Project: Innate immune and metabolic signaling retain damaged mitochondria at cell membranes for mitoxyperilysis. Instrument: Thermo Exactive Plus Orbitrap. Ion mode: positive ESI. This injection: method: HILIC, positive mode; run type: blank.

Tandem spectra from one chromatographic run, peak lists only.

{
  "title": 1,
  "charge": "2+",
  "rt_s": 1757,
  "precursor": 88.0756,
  "Mz": [53.003, 56.050, 60.045, 70.065, 71.049, 71.069, 72.998, 88.076, 91.623],
  "abundance": [1, 1, 3, 24, 1, 2, 3, 100, 1]
}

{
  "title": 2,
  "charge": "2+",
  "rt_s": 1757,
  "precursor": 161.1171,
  "Mz": [55.054, 57.070, 59.061, 72.081, 74.954, 75.764, 81.070, 87.044, 96.995, 101.008, 105.070, 105.836, 115.268, 118.967, 119.019, 119.086, 119.967, 119.971, 133.065, 133.101, 134.995, 137.954, 143.086, 154.598, 154.965, 155.965, 171.359, 177.587],
  "abundance": [4, 19, 4, 6, 4, 4, 4, 100, 9, 4, 39, 5, 6, 38, 20, 36, 53, 27, 83, 26, 4, 6, 5, 4, 9, 24, 5, 4]
}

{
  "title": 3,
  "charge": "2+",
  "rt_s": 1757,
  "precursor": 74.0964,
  "Mz": [56.050, 57.034, 59.037, 74.096],
  "abundance": [20, 30, 1, 100]
}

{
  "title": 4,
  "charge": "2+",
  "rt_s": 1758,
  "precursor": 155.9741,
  "Mz": [70.958, 72.937, 88.968, 90.948, 111.984, 114.947, 129.995, 132.958, 150.969, 155.974, 168.979, 173.985],
  "abundance": [32, 9, 9, 5, 39, 3, 9, 100, 96, 9, 3, 7]
}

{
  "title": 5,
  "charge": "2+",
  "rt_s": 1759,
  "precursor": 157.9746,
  "Mz": [57.935, 75.945, 93.956, 98.961, 98.975, 116.972, 131.995, 134.959, 134.996, 152.969, 170.980, 175.985],
  "abundance": [7, 4, 6, 3, 15, 100, 10, 10, 6, 38, 5, 5]
}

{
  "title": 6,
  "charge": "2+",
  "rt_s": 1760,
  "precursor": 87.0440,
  "Mz": [53.039, 59.049, 59.061, 69.034, 70.065, 87.044],
  "abundance": [3, 12, 9, 4, 100, 62]
}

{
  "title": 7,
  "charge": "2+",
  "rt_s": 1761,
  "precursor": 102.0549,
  "Mz": [56.050, 57.070, 58.065, 58.074, 60.045, 60.081, 74.060, 84.044, 84.081, 102.055],
  "abundance": [100, 8, 3, 9, 18, 12, 6, 30, 2, 21]
}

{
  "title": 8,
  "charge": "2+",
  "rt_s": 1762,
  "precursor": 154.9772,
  "Mz": [55.055, 67.054, 69.961, 71.049, 71.940, 81.070, 83.086, 85.065, 93.070, 95.049, 95.086, 109.065, 109.101, 111.080, 113.951, 131.961, 137.096, 149.972, 154.977, 167.983, 172.988],
  "abundance": [5, 29, 10, 2, 3, 8, 3, 2, 2, 3, 5, 7, 15, 2, 4, 83, 3, 100, 3, 7, 4]
}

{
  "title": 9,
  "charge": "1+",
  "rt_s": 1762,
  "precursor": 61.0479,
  "Mz": [61.042, 61.048],
  "abundance": [18, 100]
}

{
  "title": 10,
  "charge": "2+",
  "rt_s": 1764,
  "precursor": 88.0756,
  "Mz": [56.050, 60.045, 70.065, 71.049, 71.069, 72.998, 88.076],
  "abundance": [1, 3, 24, 1, 1, 3, 100]
}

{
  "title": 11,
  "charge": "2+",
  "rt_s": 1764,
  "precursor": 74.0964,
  "Mz": [56.050, 57.034, 59.037, 74.096],
  "abundance": [19, 33, 1, 100]
}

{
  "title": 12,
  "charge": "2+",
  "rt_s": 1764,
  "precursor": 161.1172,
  "Mz": [55.054, 57.070, 57.664, 59.049, 59.061, 76.235, 77.355, 83.396, 87.044, 93.581, 96.995, 102.055, 105.070, 118.967, 119.019, 119.086, 119.968, 119.971, 123.252, 133.065, 133.101, 144.102, 146.072, 154.965, 155.965],
  "abundance": [4, 18, 3, 8, 5, 3, 3, 4, 100, 4, 5, 7, 29, 29, 9, 26, 48, 16, 4, 75, 20, 5, 6, 10, 23]
}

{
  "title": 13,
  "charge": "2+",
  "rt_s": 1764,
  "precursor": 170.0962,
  "Mz": [68.049, 70.065, 91.623, 92.049, 93.057, 110.068, 111.092, 112.076, 170.096],
  "abundance": [1, 2, 1, 9, 7, 1, 13, 1, 100]
}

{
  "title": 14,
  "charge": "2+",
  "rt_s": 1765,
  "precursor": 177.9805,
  "Mz": [59.930, 77.941, 88.022, 95.951, 100.957, 118.967, 133.991, 135.970, 136.954, 136.978, 153.981, 154.965, 159.970, 172.975, 177.981, 195.991],
  "abundance": [5, 2, 16, 6, 5, 99, 30, 100, 12, 10, 52, 51, 15, 5, 56, 9]
}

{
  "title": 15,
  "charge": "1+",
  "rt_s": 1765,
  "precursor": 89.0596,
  "Mz": [58.029, 72.044, 72.081, 89.060],
  "abundance": [4, 11, 4, 100]
}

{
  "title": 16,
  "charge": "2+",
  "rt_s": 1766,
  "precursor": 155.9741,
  "Mz": [70.958, 72.937, 88.968, 90.948, 111.984, 113.964, 114.947, 129.995, 132.958, 150.969, 155.974, 168.979, 173.985],
  "abundance": [33, 8, 11, 6, 40, 2, 3, 9, 97, 100, 9, 2, 8]
}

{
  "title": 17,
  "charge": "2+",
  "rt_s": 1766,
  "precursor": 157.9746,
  "Mz": [57.935, 75.945, 93.956, 98.961, 98.975, 116.972, 116.986, 131.995, 134.959, 134.997, 152.969, 170.980, 175.985],
  "abundance": [7, 4, 6, 4, 16, 100, 14, 9, 12, 6, 40, 4, 5]
}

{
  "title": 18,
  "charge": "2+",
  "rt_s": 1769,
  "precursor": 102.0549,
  "Mz": [56.050, 57.070, 58.065, 58.074, 60.045, 60.081, 74.060, 84.044, 84.081, 102.055],
  "abundance": [100, 9, 2, 9, 17, 13, 7, 28, 2, 22]
}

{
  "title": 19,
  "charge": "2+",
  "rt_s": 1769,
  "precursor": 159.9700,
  "Mz": [59.931, 77.941, 95.951, 100.957, 116.972, 118.967, 133.991, 136.954, 154.965, 172.975, 177.981],
  "abundance": [7, 4, 7, 3, 2, 100, 9, 10, 36, 5, 4]
}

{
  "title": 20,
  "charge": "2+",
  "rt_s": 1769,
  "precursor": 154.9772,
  "Mz": [55.055, 67.054, 69.961, 71.940, 81.070, 83.085, 85.065, 95.049, 95.086, 109.065, 109.101, 111.080, 113.951, 131.961, 137.096, 149.972, 154.977, 167.982, 172.988],
  "abundance": [4, 28, 10, 3, 8, 3, 3, 3, 7, 7, 16, 2, 4, 76, 4, 100, 4, 6, 4]
}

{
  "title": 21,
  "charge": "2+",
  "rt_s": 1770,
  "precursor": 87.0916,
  "Mz": [59.049, 59.061, 69.034, 70.065, 87.092],
  "abundance": [5, 5, 2, 58, 100]
}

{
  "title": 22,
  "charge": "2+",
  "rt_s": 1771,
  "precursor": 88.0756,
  "Mz": [56.050, 60.045, 70.065, 71.049, 71.069, 72.998, 88.076],
  "abundance": [1, 2, 26, 1, 2, 4, 100]
}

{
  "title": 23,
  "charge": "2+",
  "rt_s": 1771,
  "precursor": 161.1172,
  "Mz": [55.055, 57.070, 59.061, 59.931, 70.042, 81.607, 87.044, 91.054, 96.995, 101.071, 105.070, 115.600, 117.070, 118.967, 119.019, 119.086, 119.967, 119.971, 120.597, 131.536, 133.065, 133.101, 133.460, 136.954, 143.086, 146.847, 154.965, 155.965],
  "abundance": [6, 8, 6, 4, 5, 5, 100, 5, 7, 6, 24, 4, 5, 37, 18, 24, 63, 25, 4, 4, 75, 28, 4, 5, 5, 4, 4, 22]
}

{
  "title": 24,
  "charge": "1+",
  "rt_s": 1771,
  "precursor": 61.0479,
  "Mz": [61.042, 61.048],
  "abundance": [18, 100]
}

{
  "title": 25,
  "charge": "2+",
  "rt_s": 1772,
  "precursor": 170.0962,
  "Mz": [59.061, 68.050, 70.065, 92.049, 93.057, 111.092, 170.096],
  "abundance": [1, 1, 2, 9, 7, 14, 100]
}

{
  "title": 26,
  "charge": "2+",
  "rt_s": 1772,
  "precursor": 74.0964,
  "Mz": [56.050, 57.034, 74.096],
  "abundance": [19, 30, 100]
}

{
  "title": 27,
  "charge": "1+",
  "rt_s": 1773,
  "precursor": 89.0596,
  "Mz": [58.029, 59.971, 72.044, 72.081, 89.060],
  "abundance": [7, 2, 14, 4, 100]
}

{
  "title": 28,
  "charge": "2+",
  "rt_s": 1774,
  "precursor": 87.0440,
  "Mz": [59.049, 59.061, 69.034, 70.065, 87.044],
  "abundance": [15, 8, 4, 100, 65]
}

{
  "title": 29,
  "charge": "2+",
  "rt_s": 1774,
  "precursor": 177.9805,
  "Mz": [59.930, 77.941, 88.022, 95.951, 115.980, 118.967, 133.991, 135.970, 136.954, 136.978, 153.981, 154.965, 159.970, 172.976, 177.981, 195.991],
  "abundance": [4, 4, 15, 4, 2, 95, 30, 100, 13, 10, 48, 46, 14, 4, 56, 8]
}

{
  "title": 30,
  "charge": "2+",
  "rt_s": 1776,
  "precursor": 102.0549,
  "Mz": [56.050, 57.070, 58.065, 58.074, 60.045, 60.081, 74.060, 84.044, 84.081, 102.055],
  "abundance": [100, 8, 3, 9, 17, 13, 6, 25, 3, 21]
}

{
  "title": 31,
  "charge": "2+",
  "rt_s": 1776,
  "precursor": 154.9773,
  "Mz": [55.055, 67.054, 69.961, 71.049, 71.940, 81.070, 83.085, 85.065, 93.070, 95.049, 95.086, 97.065, 109.065, 109.101, 111.080, 113.951, 127.075, 131.961, 137.060, 137.096, 149.972, 154.977, 167.983, 172.988],
  "abundance": [5, 38, 12, 3, 2, 9, 3, 4, 3, 4, 8, 2, 9, 22, 3, 4, 2, 85, 2, 4, 100, 3, 6, 3]
}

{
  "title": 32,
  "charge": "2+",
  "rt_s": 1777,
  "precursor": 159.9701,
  "Mz": [59.930, 77.941, 95.951, 100.957, 118.967, 133.991, 136.954, 154.965, 172.975, 177.981],
  "abundance": [7, 4, 6, 2, 100, 9, 9, 38, 5, 4]
}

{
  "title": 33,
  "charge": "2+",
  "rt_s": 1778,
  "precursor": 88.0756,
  "Mz": [56.050, 60.045, 70.065, 71.049, 71.069, 72.998, 88.076],
  "abundance": [1, 3, 26, 1, 1, 3, 100]
}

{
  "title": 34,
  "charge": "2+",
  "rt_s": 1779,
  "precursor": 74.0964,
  "Mz": [56.050, 57.034, 59.037, 74.096],
  "abundance": [18, 28, 2, 100]
}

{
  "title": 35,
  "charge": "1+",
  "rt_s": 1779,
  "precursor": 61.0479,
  "Mz": [61.042, 61.048],
  "abundance": [18, 100]
}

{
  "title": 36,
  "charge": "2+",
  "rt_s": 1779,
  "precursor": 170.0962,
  "Mz": [59.061, 68.050, 70.065, 82.073, 92.049, 93.057, 110.068, 111.092, 153.070, 170.096],
  "abundance": [1, 1, 2, 1, 9, 8, 1, 16, 1, 100]
}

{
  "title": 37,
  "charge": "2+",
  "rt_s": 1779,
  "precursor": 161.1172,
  "Mz": [53.240, 57.070, 59.049, 59.367, 59.509, 65.734, 67.364, 81.717, 87.044, 91.054, 96.995, 99.672, 101.008, 105.070, 117.070, 118.967, 119.019, 119.086, 119.967, 119.971, 124.272, 129.007, 133.065, 133.101, 143.086, 144.102, 154.965, 155.965],
  "abundance": [3, 6, 5, 3, 4, 4, 3, 4, 100, 5, 4, 3, 4, 25, 6, 21, 5, 37, 41, 8, 4, 4, 81, 24, 5, 6, 10, 7]
}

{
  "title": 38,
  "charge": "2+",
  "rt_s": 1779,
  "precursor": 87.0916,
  "Mz": [59.049, 59.061, 69.034, 70.065, 87.092],
  "abundance": [5, 5, 2, 54, 100]
}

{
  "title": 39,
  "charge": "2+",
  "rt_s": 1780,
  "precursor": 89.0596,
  "Mz": [53.363, 54.353, 58.029, 58.867, 65.318, 71.068, 72.044, 72.558, 73.068, 80.021, 84.248, 84.898, 89.060, 93.920],
  "abundance": [2, 3, 6, 2, 3, 3, 17, 3, 3, 3, 2, 2, 100, 3]
}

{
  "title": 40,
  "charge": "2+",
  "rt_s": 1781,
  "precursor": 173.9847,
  "Mz": [70.958, 72.937, 88.968, 90.948, 91.622, 111.984, 113.964, 114.948, 129.995, 131.974, 132.081, 132.958, 149.961, 149.985, 150.969, 155.974, 167.972, 173.985, 191.995],
  "abundance": [13, 6, 8, 11, 3, 36, 2, 3, 22, 71, 3, 80, 4, 37, 100, 35, 2, 32, 4]
}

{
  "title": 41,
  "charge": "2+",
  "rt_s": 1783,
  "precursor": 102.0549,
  "Mz": [56.050, 57.070, 58.065, 58.074, 60.045, 60.081, 74.060, 84.044, 84.081, 102.055],
  "abundance": [100, 6, 2, 8, 17, 11, 6, 28, 3, 20]
}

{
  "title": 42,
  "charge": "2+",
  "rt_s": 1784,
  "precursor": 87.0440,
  "Mz": [59.049, 59.061, 69.034, 70.065, 87.044],
  "abundance": [13, 7, 6, 100, 63]
}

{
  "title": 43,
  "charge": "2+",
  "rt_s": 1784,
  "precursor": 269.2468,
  "Mz": [55.055, 57.070, 67.054, 69.070, 71.086, 81.070, 83.086, 85.101, 93.070, 95.086, 97.065, 97.101, 107.086, 109.101, 111.008, 111.080, 111.117, 121.101, 123.117, 125.096, 135.117, 139.003, 149.132, 157.013, 163.148, 219.210, 237.221, 251.180],
  "abundance": [9, 27, 5, 25, 10, 17, 25, 5, 7, 14, 7, 17, 10, 9, 17, 4, 5, 15, 6, 5, 16, 100, 8, 36, 5, 6, 4, 5]
}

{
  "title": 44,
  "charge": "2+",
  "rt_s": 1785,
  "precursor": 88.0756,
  "Mz": [56.050, 60.045, 70.065, 72.998, 88.076],
  "abundance": [1, 3, 25, 3, 100]
}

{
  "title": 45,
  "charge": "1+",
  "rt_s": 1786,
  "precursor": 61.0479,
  "Mz": [61.042, 61.048],
  "abundance": [18, 100]
}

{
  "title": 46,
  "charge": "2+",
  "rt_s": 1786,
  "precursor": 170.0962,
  "Mz": [59.061, 68.050, 70.065, 92.050, 93.057, 111.092, 170.097],
  "abundance": [1, 1, 2, 8, 7, 14, 100]
}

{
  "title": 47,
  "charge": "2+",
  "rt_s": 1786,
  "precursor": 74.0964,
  "Mz": [56.050, 57.034, 59.037, 74.096],
  "abundance": [19, 25, 1, 100]
}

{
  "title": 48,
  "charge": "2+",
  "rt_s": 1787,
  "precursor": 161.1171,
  "Mz": [55.055, 57.070, 57.194, 59.049, 59.061, 64.032, 70.857, 80.457, 87.044, 89.578, 91.054, 91.213, 95.003, 99.185, 105.070, 112.858, 118.967, 119.086, 119.967, 119.971, 133.065, 133.101, 137.954, 139.576, 146.754, 154.965, 155.965, 173.416],
  "abundance": [5, 11, 4, 5, 4, 4, 4, 4, 100, 5, 9, 5, 4, 5, 30, 4, 21, 23, 41, 7, 88, 18, 5, 4, 5, 5, 8, 5]
}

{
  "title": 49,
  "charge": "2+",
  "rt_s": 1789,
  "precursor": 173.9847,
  "Mz": [70.958, 72.937, 88.968, 90.948, 111.984, 113.964, 114.948, 129.995, 131.974, 132.958, 149.961, 149.985, 150.969, 155.974, 173.985, 191.995],
  "abundance": [11, 6, 6, 10, 38, 3, 3, 17, 71, 75, 5, 36, 100, 32, 34, 6]
}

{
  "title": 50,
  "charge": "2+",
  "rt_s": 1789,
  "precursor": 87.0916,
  "Mz": [59.049, 59.061, 69.033, 70.065, 87.092],
  "abundance": [6, 4, 3, 57, 100]
}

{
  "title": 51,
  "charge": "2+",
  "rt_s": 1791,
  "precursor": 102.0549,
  "Mz": [56.050, 57.070, 58.065, 58.074, 60.045, 60.081, 74.060, 74.096, 84.044, 84.081, 102.055],
  "abundance": [100, 10, 2, 11, 20, 16, 6, 2, 29, 4, 21]
}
